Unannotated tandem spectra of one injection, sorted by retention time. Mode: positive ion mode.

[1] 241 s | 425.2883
strong (>30%): 425.291 95.088
medium (5-30%): 137.062 82.069 214.989 93.071 116.995 208.939 207.114 255.001 359.215 380.398 135.000 170.998

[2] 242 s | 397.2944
strong (>30%): 397.295
medium (5-30%): 140.983 116.974 169.099 205.915 395.351 174.999 352.392 190.949 296.293 379.329 243.914 146.103 231.094

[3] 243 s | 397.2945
strong (>30%): 397.293
medium (5-30%): 111.083 190.974 308.199 134.958 91.059 116.991 118.973 184.882 129.005 97.104 189.014 262.980 332.229

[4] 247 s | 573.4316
strong (>30%): 573.436
medium (5-30%): 91.056 93.073 79.055 95.087 184.078 82.072 111.045 281.969
weak (<5%): 337.316 149.015 254.959 177.050 98.107

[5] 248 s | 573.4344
strong (>30%): 573.433
medium (5-30%): 81.072 191.024 85.036 184.084 226.072 571.377 91.061 307.190 324.914 216.147 199.030 570.407 336.945

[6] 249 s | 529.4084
strong (>30%): 529.407
medium (5-30%): 81.074 91.055 190.964 125.100 184.071 527.362 98.986 123.122 95.090 99.083 259.949 289.167 305.264

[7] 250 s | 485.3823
strong (>30%): 485.382
medium (5-30%): 81.073 91.055
weak (<5%): 83.086 95.086 483.329 171.016 483.379 240.187 157.097 173.080 84.091 130.082 144.098

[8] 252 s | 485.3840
strong (>30%): 485.381
medium (5-30%): 483.374 91.057 95.085 208.941 144.006
weak (<5%): 231.112 81.071 133.103 188.929 218.989 481.191 98.988 175.073

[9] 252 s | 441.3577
strong (>30%): 441.357
medium (5-30%): 184.073 264.981 170.994 310.320 109.100 328.296 332.213 120.080 96.058 221.124 180.140 227.172 81.078

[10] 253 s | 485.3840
strong (>30%): 485.382
medium (5-30%): 483.380 91.057 83.089 109.104 81.075 85.937 227.123 174.152 274.268 163.074 413.310
weak (<5%): 85.060 167.032

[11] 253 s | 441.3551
strong (>30%): 441.354
medium (5-30%): 81.073 119.089 439.314 91.056 438.408 215.148 261.099 205.913 268.910 107.090 133.108 268.093 297.042

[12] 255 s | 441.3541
strong (>30%): 441.357
medium (5-30%): 91.056 109.067 86.099 98.986 109.104 81.071 182.938 220.033 242.957 93.072 119.088 346.992 174.135

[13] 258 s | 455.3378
strong (>30%): 455.339
medium (5-30%): 91.053 81.074 95.086 163.016 106.949 111.049 210.932 452.395 83.090 235.027 79.056 151.009 201.952

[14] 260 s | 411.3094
strong (>30%): 411.309
medium (5-30%): 109.105 86.097 247.115 91.056 126.985 190.972 81.074 181.107 156.004 145.985 131.089 404.339 288.995

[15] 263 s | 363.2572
strong (>30%): 149.025 171.016
medium (5-30%): 121.033 155.022 167.035 163.038 247.018 120.084 119.003 210.929 219.211 157.006 145.101 179.058

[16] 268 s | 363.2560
strong (>30%): 149.025
medium (5-30%): 171.018 121.030 150.032 227.024 167.038 172.016 155.022 111.047
weak (<5%): 81.072 169.038 211.032 245.033 192.982

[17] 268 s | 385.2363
strong (>30%): 385.235 171.013 155.022
medium (5-30%): 383.334 173.012 172.021 81.074 383.272 199.033 135.117 156.990 171.980 157.014 199.104

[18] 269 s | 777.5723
strong (>30%): 777.570 184.075
medium (5-30%): 86.099 125.002 81.073
weak (<5%): 95.088 121.104 85.104 89.062 79.058 133.103 149.137 109.107 517.394

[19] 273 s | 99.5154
strong (>30%): 97.014 74.939
medium (5-30%): 89.960 95.012 93.958 76.933 92.950

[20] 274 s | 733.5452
strong (>30%): 733.545 184.075
medium (5-30%): 86.100 125.002 81.074 93.072 79.057 105.071 83.091 95.088
weak (<5%): 87.045 184.048 185.084 109.065

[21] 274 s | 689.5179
strong (>30%): 689.519
medium (5-30%): 184.075 81.073 125.001 86.099 687.477
weak (<5%): 185.081 143.012 147.116 95.090 341.310 686.486 175.076 190.965

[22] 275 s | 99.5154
strong (>30%): 97.013 98.011
medium (5-30%): 87.010 97.063 74.940

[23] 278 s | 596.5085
strong (>30%): 89.062 596.505 184.076 79.024 133.086 117.076 97.104 250.068 91.055 86.100 255.232 407.254 579.482 85.071

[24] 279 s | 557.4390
strong (>30%): 557.442
medium (5-30%): 225.047 81.074 299.057 91.061 227.034 285.012
weak (<5%): 109.103 223.066 448.949 136.078 555.410 99.048 79.058

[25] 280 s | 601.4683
strong (>30%): 601.462
medium (5-30%): 95.088 86.096 184.080 83.091 91.056 287.146 341.308 145.103 93.074 480.120 113.074
weak (<5%): 96.018 118.096

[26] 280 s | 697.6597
strong (>30%): 360.326 361.327
medium (5-30%): 439.341 184.075 99.045 83.088 86.099
weak (<5%): 124.999 85.102 81.075 362.342 81.034 395.329 172.077

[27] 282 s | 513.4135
strong (>30%): 513.415
medium (5-30%): 283.262 256.264 284.266 95.090 107.086
weak (<5%): 93.074 295.011 208.936 261.137 98.990 227.063 119.086 228.232

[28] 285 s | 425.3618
strong (>30%): 425.361
medium (5-30%): 100.079 193.043 116.972 183.116 86.098 226.154 85.104 150.939 131.093 204.016 97.105 407.270 83.090

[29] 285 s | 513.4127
strong (>30%): 513.414
medium (5-30%): 240.946 283.263 254.963 233.002 260.975 272.981 256.265 135.115 510.386 189.009 81.072 147.090 86.103

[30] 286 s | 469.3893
strong (>30%): 469.385
medium (5-30%): 188.991 109.113 81.070 79.056 95.090 93.058 467.437 128.066 190.964 301.274 251.317 82.073 121.964

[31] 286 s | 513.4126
strong (>30%): 513.413
medium (5-30%): 283.266 256.267 272.970 121.098 258.958 94.070 81.072 240.939 274.984 276.992 318.971 255.964 243.059

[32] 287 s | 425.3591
strong (>30%): 425.361
medium (5-30%): 184.077 423.318 406.373 279.919 125.008 168.064 88.054 183.042 165.157 171.020 255.216 423.797 88.117

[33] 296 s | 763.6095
strong (>30%): 184.075 393.300
medium (5-30%): 86.099 394.303 125.003 81.072 185.078 95.087 104.109 131.089
weak (<5%): 281.175 115.054 107.088 143.012

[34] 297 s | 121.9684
strong (>30%): 121.967
medium (5-30%): 98.955 80.941 108.016
weak (<5%): 79.959

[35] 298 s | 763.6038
strong (>30%): 184.076
medium (5-30%): 393.299 86.099 125.003 394.302 185.079 81.075 93.073 79.057 121.104 761.572 623.515 341.302
weak (<5%): 109.104

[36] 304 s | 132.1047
strong (>30%): 121.968
medium (5-30%): 97.013 106.020 86.101 122.974 98.953 115.021 97.107
weak (<5%): 116.979 91.060 129.953

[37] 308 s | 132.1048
strong (>30%): 121.968
medium (5-30%): 97.012 106.016 107.015 89.007 108.948 86.104 106.067
weak (<5%): 116.965 80.935 117.961 122.974

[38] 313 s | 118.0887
strong (>30%): 118.089 112.955
medium (5-30%): 111.958 94.946 76.936 100.075 96.943 85.943 101.949

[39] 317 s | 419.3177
strong (>30%): 149.026
medium (5-30%): 121.032 167.036 91.057 150.033 190.966
weak (<5%): 307.253 105.048 107.086 153.054 99.086 82.033 231.031 163.083

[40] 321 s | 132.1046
strong (>30%): 121.968
medium (5-30%): 98.953 97.014 116.974 86.098 87.101 115.968
weak (<5%): 123.968 80.944

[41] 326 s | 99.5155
strong (>30%): 97.012
medium (5-30%): 88.010 80.942 74.939 84.095 98.015 94.947

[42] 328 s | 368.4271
strong (>30%): 368.428
medium (5-30%): 91.057 159.073 226.219 97.068 131.097 255.034 324.358 109.066 193.169 81.073
weak (<5%): 111.048 160.120 325.330

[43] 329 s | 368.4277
strong (>30%): 368.426
medium (5-30%): 144.091 121.104 118.046 238.214 84.093 330.748 83.051 199.161 89.076 186.189 328.990 102.096 350.354

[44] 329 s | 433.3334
strong (>30%): 149.028 95.090 121.032
medium (5-30%): 119.088 387.363 107.090 433.334 431.440 214.991 167.143 122.071 275.164 431.262 111.114

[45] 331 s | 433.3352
strong (>30%): 149.026
medium (5-30%): 119.091 121.030 167.037 311.300 202.060 105.070 85.105 286.901 163.016 228.937 131.003 111.050 150.026

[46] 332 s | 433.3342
strong (>30%): 149.026
medium (5-30%): 232.996 213.010 431.439 190.957 211.105 198.994 155.991 246.992 135.070 81.048 216.981 272.990 182.997

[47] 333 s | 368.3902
strong (>30%): 368.392
medium (5-30%): 88.078 102.095 79.059
weak (<5%): 116.112 83.048 228.235 231.162 210.930 366.375 130.163 99.083 111.047 120.086

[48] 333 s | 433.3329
strong (>30%): 149.026 121.033 213.008
medium (5-30%): 197.015 247.014 231.017 229.002 217.001 232.998 194.998 86.099 167.036 245.126 161.094

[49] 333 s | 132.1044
strong (>30%): 121.968 98.953
medium (5-30%): 97.013 106.018 80.940 116.971 107.014 86.097 99.007 123.957
weak (<5%): 110.959

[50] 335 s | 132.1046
strong (>30%): 121.969
medium (5-30%): 98.952 106.017 80.940 109.951 115.971 81.069
weak (<5%): 97.008 90.939 86.099 123.969 122.978 116.975

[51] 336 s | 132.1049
strong (>30%): 121.969
medium (5-30%): 123.964 98.953 122.974 91.038 106.022
weak (<5%): 86.099 107.016 116.970 108.951 115.964 80.940 103.954

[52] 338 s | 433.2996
strong (>30%): 247.014 232.998 229.003 213.007 197.014 217.004 231.019 214.988 198.992
medium (5-30%): 215.023 149.028 433.301 233.998 198.015

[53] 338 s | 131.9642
strong (>30%): 121.967
medium (5-30%): 86.101 121.887 103.958 98.955
weak (<5%): 90.122 91.930

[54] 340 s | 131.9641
strong (>30%): 121.969
medium (5-30%): 86.103 97.011 98.952 123.967 122.975 131.963 80.941

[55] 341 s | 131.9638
strong (>30%): 121.969
medium (5-30%): 106.018 124.973 97.011 98.956
weak (<5%): 108.947 116.970 123.962 103.062

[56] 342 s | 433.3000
strong (>30%): 247.014 197.014 232.998 229.003 213.008 231.019 214.989 217.002 198.992
medium (5-30%): 248.014 433.299 233.997 215.020 182.996

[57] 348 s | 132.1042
strong (>30%): 121.969
medium (5-30%): 86.100 80.942 106.015 98.952 123.970
weak (<5%): 122.975 105.048 97.011 126.984 90.943 115.963

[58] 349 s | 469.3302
strong (>30%): 469.337
medium (5-30%): 240.236 190.959 81.075 362.352 467.383 231.219 310.314 211.095 173.916 213.162 323.990 83.091 98.983

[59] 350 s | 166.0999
strong (>30%): 124.090
medium (5-30%): 91.057 121.075 137.966 125.087 124.072 104.052 153.068 107.064 119.951 138.107 101.952 136.978

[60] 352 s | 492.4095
strong (>30%): 149.027
medium (5-30%): 167.035 86.097 83.088 150.029 298.348 109.108 95.089 81.076 200.180 221.896 81.033 307.119 97.059

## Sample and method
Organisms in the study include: Mus musculus, Leishmania major
Acquired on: maXis
Title: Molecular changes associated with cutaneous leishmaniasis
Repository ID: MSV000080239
